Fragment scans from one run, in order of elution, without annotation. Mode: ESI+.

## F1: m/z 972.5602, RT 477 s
263.113:2 251.112:8 225.042:8 207.086:10 191.073:2 181.071:7 167.055:2 159.101:2 147.101:28 147.047:5 115.075:3 104.079:4 103.076:100 89.060:2

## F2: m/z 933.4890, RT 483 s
933.487:100 447.345:2 285.010:1 225.043:2 212.046:2 155.071:2 147.101:11 147.047:3 133.086:4 104.079:3 103.076:51 95.016:4 89.060:6 87.045:2

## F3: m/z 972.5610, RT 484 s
371.064:3 311.098:11 293.159:3 227.021:4 225.042:11 207.086:3 147.101:21 147.047:5 133.086:4 107.054:3 104.080:5 103.076:100 91.058:5 89.060:5

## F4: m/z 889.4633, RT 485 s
889.460:100 344.978:1 225.046:1 212.047:2 155.072:2 147.101:6 147.049:2 133.088:2 117.092:1 104.080:1 103.076:26 95.017:2 89.060:3 87.045:1

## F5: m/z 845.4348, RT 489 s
845.434:100 344.982:1 225.046:1 212.050:1 155.072:2 147.101:6 147.049:2 133.086:2 104.080:1 103.076:25 95.016:2 91.059:1 89.061:3 87.045:1

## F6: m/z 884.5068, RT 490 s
311.098:7 293.159:3 251.112:3 227.025:3 225.042:10 207.087:5 181.071:4 147.101:22 147.047:5 104.080:6 103.076:100 95.017:3 91.058:5 89.060:5

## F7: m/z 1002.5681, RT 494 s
1002.570:5 227.025:6 226.043:7 225.043:39 147.101:28 147.047:9 133.086:11 117.091:6 115.077:6 104.080:5 103.076:100 91.059:6 89.060:19 87.045:8

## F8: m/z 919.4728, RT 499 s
919.471:100 299.062:2 227.041:1 225.043:1 147.101:7 147.047:2 133.086:2 117.091:1 104.079:2 103.076:30 95.016:2 91.058:1 89.060:4 87.044:1

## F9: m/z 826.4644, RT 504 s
826.464:7 237.079:5 227.021:5 226.043:6 225.043:31 191.073:4 147.101:28 147.047:9 133.086:6 104.079:5 103.076:100 91.058:5 89.060:10 87.044:5

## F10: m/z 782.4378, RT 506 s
782.438:6 237.079:7 227.022:5 226.043:6 225.043:30 191.073:4 147.101:25 147.047:10 133.086:5 115.076:4 104.079:5 103.076:100 91.058:5 89.060:8

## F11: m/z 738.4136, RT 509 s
738.412:6 237.079:7 227.022:4 226.043:5 225.043:25 191.073:4 147.101:25 147.047:10 133.086:5 115.075:4 104.079:5 103.076:100 91.058:5 89.060:8

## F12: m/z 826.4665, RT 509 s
826.464:5 356.070:5 355.069:7 285.009:5 226.043:5 225.043:25 147.101:28 147.047:9 133.086:7 104.079:5 103.076:100 91.058:11 89.060:12 87.044:5

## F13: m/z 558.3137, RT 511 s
301.060:4 300.062:7 299.061:24 227.022:5 195.050:4 181.073:4 147.101:15 147.049:14 133.086:4 104.080:9 103.076:100 95.016:10 91.059:4 89.060:10

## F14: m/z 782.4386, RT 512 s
782.438:5 237.079:6 226.043:5 225.042:25 191.073:4 147.101:26 147.047:11 133.086:5 104.079:5 103.076:100 95.016:4 91.058:8 89.060:9 87.045:4

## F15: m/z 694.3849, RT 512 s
694.386:5 255.090:4 237.079:9 226.043:4 225.043:22 207.086:4 159.101:4 147.101:27 147.047:10 133.086:4 104.079:5 103.076:100 91.058:5 89.060:6

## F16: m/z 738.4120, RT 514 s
738.412:7 255.089:4 237.079:8 227.021:4 226.043:4 225.043:24 207.087:4 191.073:5 147.101:26 147.047:12 115.076:4 104.079:5 103.076:100 89.060:7

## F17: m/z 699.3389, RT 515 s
699.340:100 397.212:1 147.103:2 147.047:1 133.087:1 123.081:1 104.079:1 103.076:10 95.017:1 89.060:2 87.045:1

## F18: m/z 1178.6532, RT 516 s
299.061:10 251.113:3 237.079:4 225.043:5 207.087:5 191.073:3 181.071:5 147.101:28 147.047:6 117.091:3 104.079:4 103.076:100 89.061:5 87.044:3

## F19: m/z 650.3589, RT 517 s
281.105:5 255.089:6 251.113:4 237.079:12 226.043:4 225.043:18 207.087:6 181.071:4 147.101:25 147.047:4 104.079:5 103.076:100 91.058:3 89.060:4

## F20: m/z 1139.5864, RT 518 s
1139.584:100 447.349:1 344.981:1 155.071:1 148.107:1 147.103:7 147.048:1 133.087:1 115.076:1 104.080:2 103.076:33 95.017:1 89.060:2 87.045:1

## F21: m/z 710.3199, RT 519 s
374.080:6 373.080:15 357.068:14 356.070:38 355.069:100 309.278:11 303.020:8 286.010:13 285.009:53 268.978:8 147.101:12 103.076:48 91.058:51 89.060:7

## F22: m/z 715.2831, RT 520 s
715.280:100 359.065:1 299.061:1 285.010:1 225.042:1 147.101:5 147.047:3 133.086:2 104.079:1 103.076:24 95.016:2 91.058:2 89.060:3 87.045:1

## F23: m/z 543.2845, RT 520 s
309.278:4 255.090:4 249.079:6 238.084:6 237.079:28 225.042:8 223.064:4 147.103:14 147.049:5 104.080:5 103.076:100 95.017:4 91.058:6 89.061:6

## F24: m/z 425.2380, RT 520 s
251.116:3 225.046:4 207.087:15 195.053:2 181.071:22 169.037:3 167.055:7 163.060:6 147.103:15 147.049:3 104.079:4 103.076:100 95.017:3 87.045:3

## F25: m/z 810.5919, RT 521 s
177.112:2 148.105:3 147.101:33 147.047:3 133.086:7 117.091:7 104.079:5 103.076:100 89.060:11 87.045:4

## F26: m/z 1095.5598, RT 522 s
1095.558:100 225.045:1 148.106:1 147.101:7 147.049:2 133.088:2 104.079:2 103.076:30 95.017:1 91.058:1 89.060:2 87.046:2

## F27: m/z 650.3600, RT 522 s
650.363:3 281.105:5 255.089:5 251.113:4 237.079:12 226.043:4 225.043:17 207.086:6 147.101:26 147.047:4 104.079:5 103.076:100 91.058:7 89.060:5

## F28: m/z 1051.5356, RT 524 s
1051.532:100 148.106:1 147.101:5 147.047:1 133.088:1 104.079:2 103.076:23 95.017:1 91.058:1 89.060:2 87.045:1

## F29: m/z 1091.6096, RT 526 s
385.118:3 300.061:5 299.062:15 237.079:4 225.043:5 181.071:4 167.055:4 147.101:24 147.047:5 133.086:3 104.079:6 103.076:100 95.016:3 89.060:5

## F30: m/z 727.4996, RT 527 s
727.496:17 449.262:2 448.259:25 447.256:100 147.101:2 103.076:12

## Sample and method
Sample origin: Homo sapiens
Instrument: Q Exactive
Study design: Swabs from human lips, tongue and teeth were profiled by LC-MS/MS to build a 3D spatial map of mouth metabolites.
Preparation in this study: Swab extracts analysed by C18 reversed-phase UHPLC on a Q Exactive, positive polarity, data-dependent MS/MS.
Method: C18 RP-UHPLC, Q Exactive, positive mode
Material: mouth swab
Dataset: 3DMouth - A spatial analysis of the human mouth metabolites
